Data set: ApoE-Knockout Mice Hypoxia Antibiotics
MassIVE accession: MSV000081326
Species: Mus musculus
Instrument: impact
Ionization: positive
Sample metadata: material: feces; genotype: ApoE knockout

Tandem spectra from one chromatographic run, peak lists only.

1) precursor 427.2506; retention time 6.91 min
50-100%: [165.0906, 197.0121, 229.0009, 232.9961, 247.0119]
10-50%: [179.0017, 213.0071, 214.9883, 265.0726, 427.2496]

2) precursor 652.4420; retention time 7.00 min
50-100%: [218.1542, 435.3007]
10-50%: [219.1560, 264.2671, 436.2997]
0-10%: [109.0997, 184.0717, 240.2752, 282.2796, 437.3095]

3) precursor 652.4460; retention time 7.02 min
50-100%: [218.1533, 435.2997]
10-50%: [219.1591, 264.2703, 265.2711, 282.2777, 436.3022, 437.3071]
0-10%: [236.2371, 266.2826]

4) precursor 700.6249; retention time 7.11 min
50-100%: [184.0735, 355.0695]
10-50%: [167.0535, 223.0632, 225.0420, 285.0095, 299.0603, 356.0693, 359.0279, 371.1037]

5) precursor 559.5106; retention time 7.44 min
50-100%: [559.5155]
10-50%: [236.2408, 254.2460, 284.2951, 538.5200]
0-10%: [95.0692, 95.0886, 225.0385, 520.5153, 539.5179]

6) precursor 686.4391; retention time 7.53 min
50-100%: [686.4341]
0-10%: [152.0206, 228.2072, 282.2820, 300.2861, 356.3555, 389.2526, 438.2891, 496.2708, 560.4875]
